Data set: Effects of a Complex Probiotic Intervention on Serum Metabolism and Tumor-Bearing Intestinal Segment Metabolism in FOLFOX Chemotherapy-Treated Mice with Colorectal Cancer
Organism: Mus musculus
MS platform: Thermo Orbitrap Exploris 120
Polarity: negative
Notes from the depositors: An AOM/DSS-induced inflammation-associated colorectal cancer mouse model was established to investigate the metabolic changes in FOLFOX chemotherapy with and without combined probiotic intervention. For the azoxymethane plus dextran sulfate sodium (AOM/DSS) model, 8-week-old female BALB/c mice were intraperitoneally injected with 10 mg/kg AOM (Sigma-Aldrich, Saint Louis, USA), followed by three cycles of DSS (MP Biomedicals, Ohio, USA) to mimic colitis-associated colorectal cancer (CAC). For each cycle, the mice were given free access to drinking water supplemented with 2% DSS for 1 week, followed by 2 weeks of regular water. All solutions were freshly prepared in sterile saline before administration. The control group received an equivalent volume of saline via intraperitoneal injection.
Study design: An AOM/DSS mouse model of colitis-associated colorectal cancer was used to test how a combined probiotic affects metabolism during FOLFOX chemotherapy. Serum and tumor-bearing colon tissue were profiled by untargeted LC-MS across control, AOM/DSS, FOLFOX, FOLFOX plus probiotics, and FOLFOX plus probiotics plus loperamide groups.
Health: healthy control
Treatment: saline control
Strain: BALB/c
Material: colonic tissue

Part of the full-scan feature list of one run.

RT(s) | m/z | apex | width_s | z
244 | 110.985 | 3.3e6 | 4 | -
244 | 333.057 | 1.6e8 | 3 | 1
244 | 667.122 | 6.9e7 | 3 | 1
244 | 173.008 | 3.0e7 | 4 | 1
244 | 431.024 | 2.4e7 | 3 | 1
244 | 129.019 | 1.1e7 | 4 | 1
244 | 290.966 | 6.6e6 | 3 | -
244 | 689.105 | 4.6e6 | 3 | -
244 | 415.061 | 4.5e6 | 3 | 1
244 | 266.957 | 3.9e6 | 3 | 1
244 | 74.125 | 3.3e6 | 2 | -
244 | 488.055 | 3.2e6 | 3 | 1
244 | 85.029 | 3.1e6 | 4 | 1
244 | 432.982 | 2.6e6 | 3 | 1
244 | 111.008 | 2.4e6 | 4 | 1
245 | 503.055 | 1.7e7 | 3 | 1
245 | 505.071 | 6.0e6 | 3 | 1
245 | 338.987 | 3.9e6 | 3 | -
245 | 325.033 | 6.3e6 | 2 | 1
245 | 168.990 | 4.3e6 | 4 | -
245 | 96.969 | 3.6e6 | 10 | -
245 | 301.032 | 3.4e6 | 5 | 1
245 | 341.003 | 2.9e6 | 3 | 1
246 | 171.006 | 6.2e6 | 6 | 1
246 | 322.043 | 3.5e6 | 5 | 1
247 | 212.979 | 1.7e8 | 3 | 1
247 | 136.964 | 8.0e6 | 3 | -
247 | 154.974 | 6.1e6 | 3 | -
247 | 319.042 | 5.1e6 | 4 | 1
248 | 88.988 | 9.4e6 | 9 | -
249 | 242.006 | 8.2e6 | 3 | 1
249 | 229.011 | 5.3e6 | 8 | 1
249 | 289.067 | 5.0e6 | 3 | 1
249 | 271.056 | 2.8e6 | 3 | -
249 | 138.980 | 2.4e6 | 6 | 1
250 | 365.998 | 6.5e6 | 3 | -
250 | 285.996 | 4.9e6 | 3 | 1
250 | 284.017 | 2.7e6 | 3 | 1
250 | 337.081 | 7.8e6 | 3 | 1
252 | 354.060 | 4.2e6 | 3 | 1
252 | 347.038 | 4.8e6 | 5 | 1
253 | 383.014 | 2.6e6 | 3 | -
254 | 288.949 | 3.0e6 | 16 | -
254 | 141.016 | 2.4e6 | 3 | -
255 | 88.988 | 1.0e7 | 12 | -
258 | 154.974 | 3.5e7 | 5 | 1
258 | 310.956 | 1.1e7 | 3 | 1
258 | 317.027 | 6.7e6 | 3 | 1
258 | 244.969 | 2.8e6 | 5 | 1
258 | 232.952 | 2.6e6 | 5 | -
258 | 254.899 | 2.5e6 | 4 | -
262 | 191.019 | 5.2e7 | 50 | 1
262 | 294.992 | 2.4e6 | 5 | 1
265 | 96.969 | 9.9e6 | 3 | -
265 | 259.021 | 1.5e7 | 5 | 1
265 | 314.975 | 1.3e7 | 3 | 1
265 | 174.988 | 4.8e6 | 12 | 1
265 | 519.050 | 2.6e6 | 3 | 1
266 | 366.982 | 8.9e7 | 3 | 1
266 | 88.988 | 1.1e7 | 10 | -
266 | 356.998 | 6.0e6 | 5 | 1
267 | 364.966 | 1.2e7 | 4 | 1
268 | 96.960 | 3.3e6 | 5 | -
269 | 140.011 | 3.7e6 | 3 | -
269 | 256.969 | 1.0e7 | 3 | 1
269 | 212.980 | 8.1e6 | 3 | 1
270 | 78.959 | 4.0e6 | 21 | -
271 | 308.977 | 1.2e7 | 3 | 1
271 | 88.988 | 1.0e7 | 3 | -
271 | 306.961 | 6.2e6 | 3 | 1
271 | 96.969 | 1.7e7 | 6 | -
271 | 194.946 | 1.0e7 | 22 | 1
271 | 292.922 | 4.1e6 | 19 | -
271 | 176.935 | 3.8e6 | 22 | -
271 | 96.960 | 3.5e6 | 19 | -
273 | 611.142 | 8.1e6 | 3 | 1
273 | 305.067 | 2.6e6 | 3 | 2
274 | 96.969 | 1.6e7 | 9 | -
275 | 89.024 | 5.5e6 | 22 | -
278 | 88.988 | 1.3e7 | 11 | -
278 | 242.079 | 3.4e6 | 7 | 1
280 | 338.987 | 3.0e6 | 8 | 1
285 | 196.894 | 2.5e6 | 13 | -
289 | 89.024 | 6.3e6 | 13 | -
297 | 89.024 | 6.6e6 | 9 | -
299 | 88.988 | 1.0e7 | 9 | -
305 | 89.024 | 6.6e6 | 3 | 1
306 | 89.024 | 7.2e6 | 4 | 1
309 | 372.969 | 2.4e6 | 19 | 1
310 | 89.024 | 6.5e6 | 12 | -
310 | 194.905 | 6.5e6 | 21 | -
310 | 288.949 | 5.2e6 | 28 | -
310 | 272.882 | 2.5e6 | 19 | -
312 | 88.988 | 8.0e6 | 5 | -
318 | 146.965 | 2.9e6 | 6 | -
318 | 141.016 | 2.5e6 | 41 | -
322 | 89.024 | 3.1e6 | 3 | -
322 | 141.016 | 2.4e6 | 22 | -
